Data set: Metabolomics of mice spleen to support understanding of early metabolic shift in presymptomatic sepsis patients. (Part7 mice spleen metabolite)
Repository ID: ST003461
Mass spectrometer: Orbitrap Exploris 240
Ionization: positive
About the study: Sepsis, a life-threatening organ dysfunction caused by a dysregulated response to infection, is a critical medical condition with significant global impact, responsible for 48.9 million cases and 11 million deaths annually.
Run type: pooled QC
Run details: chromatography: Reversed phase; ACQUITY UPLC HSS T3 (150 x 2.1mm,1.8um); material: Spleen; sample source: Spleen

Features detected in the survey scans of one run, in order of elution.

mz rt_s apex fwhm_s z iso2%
239.128 462 3.0e5 3 - -
259.238 463 1.7e6 3 - -
217.122 464 9.2e5 3 - -
299.062 464 1.4e6 3 - -
495.224 464 1.2e6 3 - -
339.054 464 7.0e5 3 - -
794.770 464 6.2e5 4 - -
113.060 465 1.2e6 3 - -
304.175 465 8.5e5 3 - -
199.180 465 3.7e5 5 - -
233.117 465 3.0e5 3 - -
229.180 466 2.5e6 3 - -
266.152 466 2.2e6 3 1 -
107.049 466 2.2e6 3 - -
149.023 466 1.9e6 3 - -
177.055 466 1.9e6 3 - -
298.178 466 1.6e6 3 - -
243.195 466 1.3e6 3 - -
227.212 466 8.5e5 3 - -
242.211 466 7.8e5 3 - -
95.085 466 5.3e5 7 - -
821.362 466 4.5e5 5 - -
97.101 466 4.4e5 3 - -
246.222 466 3.8e5 3 - -
249.148 466 3.1e5 7 - -
104.963 466 2.8e5 13 - -
132.958 466 2.0e6 177 - -
762.908 466 1.1e6 3 - -
109.101 466 1.0e6 5 - -
890.057 466 8.8e5 3 - -
821.669 466 8.5e5 3 - -
889.894 466 7.5e5 5 - -
762.979 466 7.4e5 3 - -
889.975 466 6.8e5 4 - -
763.195 466 5.9e5 3 - -
789.040 466 5.4e5 4 - -
762.836 466 4.5e5 7 - -
236.907 466 3.4e5 75 - -
821.748 467 1.1e6 3 - -
821.437 467 1.0e6 4 - -
821.515 467 7.7e5 5 - -
255.158 467 4.7e5 7 - -
792.889 467 3.7e5 6 - -
821.594 468 8.3e5 5 - -
821.827 468 6.9e5 5 - -
763.123 468 6.6e5 3 - -
241.178 468 5.9e5 3 - -
890.142 468 5.0e5 7 - -
788.978 468 4.0e5 5 - -
217.143 468 3.5e5 3 - -
346.222 469 6.9e5 3 - -
304.894 469 4.5e5 79 - -
225.043 470 1.2e6 3 - -
237.079 470 9.4e5 3 - -
219.138 470 3.2e5 6 - -
448.218 470 1.8e6 3 - -
240.196 470 5.0e5 4 - -
215.164 470 4.1e5 5 - -
183.138 470 3.6e5 7 - -
265.104 471 1.0e6 3 - -
237.157 471 8.7e5 3 - -
170.154 471 8.3e5 3 - -
308.171 471 6.6e5 4 - -
241.141 471 4.6e5 3 - -
237.147 471 4.3e5 6 - -
100.076 471 3.1e5 9 - -
317.243 472 6.3e5 3 - -
197.154 472 3.2e5 20 - -
102.091 472 2.8e5 4 - -
174.992 473 1.5e6 3 - -
350.987 473 6.4e5 3 - -
176.989 473 5.6e5 3 - -
254.994 473 5.3e5 3 - -
760.577 473 4.7e5 15 - -
534.255 474 9.4e5 3 - -
348.990 474 7.4e5 3 - -
98.984 474 5.2e5 3 - -
831.339 474 5.0e5 7 - -
244.206 474 3.4e5 3 - -
831.038 474 5.3e5 4 - -
376.260 475 2.2e6 3 1 -
831.239 475 6.3e5 5 - -
831.138 475 5.2e5 4 2 -
755.855 475 4.6e5 3 - -
308.185 475 4.4e5 3 - -
923.375 475 4.3e5 5 - -
831.440 475 4.2e5 9 - -
923.264 475 4.0e5 4 3 -
755.764 475 3.7e5 4 - -
266.139 475 3.7e5 3 - -
202.180 476 7.5e5 3 - -
923.489 476 5.6e5 5 - -
242.212 476 5.1e5 4 - -
620.292 477 7.7e5 3 - -
225.149 478 1.5e6 3 - -
396.274 478 3.2e5 3 - -
81.070 479 1.3e6 3 - -
139.148 479 1.2e6 3 - -
309.204 479 7.3e5 3 - -
177.127 479 6.0e5 3 - -
97.101 479 5.3e5 4 - -
277.179 479 3.5e5 5 - -
135.080 479 3.2e5 3 - -
179.107 479 2.8e5 5 - -
187.148 479 3.7e5 4 - -
427.317 479 3.4e5 3 - -
205.159 479 2.8e5 5 - -
209.154 481 1.5e6 3 - -
225.196 481 1.4e6 3 - -
228.269 481 7.8e5 3 - -
369.384 481 3.7e5 14 - -
285.206 481 3.4e5 4 - -
213.149 481 2.7e5 14 - -
88.084 481 1.8e6 64 - -
376.298 481 6.6e5 18 - -
295.190 481 5.8e5 3 - -
318.281 481 5.0e5 3 - -
267.195 481 2.9e5 7 - -
181.122 481 2.8e5 5 - -
299.062 482 4.4e5 7 - -
198.185 483 8.8e5 3 - -
288.290 484 9.9e5 6 1 -
227.201 484 7.5e5 3 - -
384.275 484 3.0e5 6 - -
302.269 485 1.2e6 3 - -
437.194 485 8.8e5 3 - -
446.254 485 6.0e5 3 - -
119.086 485 5.9e5 3 - -
171.138 485 4.8e5 16 - -
648.149 485 3.7e5 3 - -
173.154 485 3.7e5 5 - -
319.175 485 3.7e5 4 - -
271.188 485 3.4e5 4 - -
184.170 485 3.3e5 3 - -
68.465 485 1.9e6 3 - -
684.164 485 1.8e6 3 1 -
249.206 485 1.5e6 5 1 -
620.364 485 4.4e5 3 - -
219.138 486 1.3e6 3 - -
381.298 486 4.8e5 59 - -
254.211 486 3.7e5 6 - -
225.091 486 3.4e5 3 - -
230.248 487 7.7e5 3 - -
217.122 487 7.9e5 3 - -
214.253 487 4.2e5 4 - -
283.188 487 3.4e5 3 - -
171.102 488 2.0e6 3 - -
129.055 488 7.3e5 3 - -
189.112 488 7.3e5 3 - -
253.180 488 4.3e5 6 - -
143.070 488 4.1e5 3 - -
331.217 488 3.2e5 4 - -
111.044 488 3.0e5 3 - -
227.164 489 2.1e6 4 1 -
209.154 489 1.6e6 3 1 -
249.146 489 9.8e5 3 - -
135.117 489 3.8e5 3 - -
706.329 489 3.7e5 3 - -
195.138 489 3.5e5 4 - -
177.127 489 3.5e5 5 - -
153.127 489 3.3e5 4 - -
430.347 489 3.2e5 3 - -
200.237 489 3.1e5 3 - -
256.227 489 2.9e6 3 1 -
221.117 489 1.4e6 3 - -
278.209 489 1.3e6 3 1 -
277.180 489 1.1e6 3 - -
290.269 489 1.0e6 3 - -
310.235 489 9.1e5 3 - -
135.080 489 5.9e5 3 - -
294.206 489 3.9e5 3 - -
253.141 489 3.3e5 5 - -
172.170 490 2.1e6 3 - -
201.128 490 3.7e5 3 - -
387.193 491 3.0e5 3 - -
223.075 493 3.2e5 3 - -
347.125 493 1.3e6 5 1 -
311.128 493 5.6e5 3 - -
356.186 493 2.9e5 5 - -
230.248 494 4.8e5 4 - -
149.023 495 1.4e6 5 1 -
177.055 495 7.8e5 3 - -
251.128 495 4.2e5 3 - -
129.127 495 3.2e5 3 - -
69.070 495 1.3e6 48 - -
239.162 495 9.5e5 4 1 -
111.117 495 8.4e5 6 - -
263.081 495 6.2e5 3 - -
579.361 496 1.4e6 4 2 -
304.300 496 7.0e5 3 - -
229.143 496 6.3e5 3 - -
558.351 496 4.0e5 3 - -
297.082 497 2.9e6 3 - -
535.335 497 1.7e6 3 2 -
513.322 497 1.7e6 3 2 -
491.309 497 1.4e6 3 1 -
337.075 497 1.3e6 3 - -
315.093 497 1.3e6 3 - -
469.296 497 1.0e6 3 2 -
299.062 497 8.4e5 3 - -
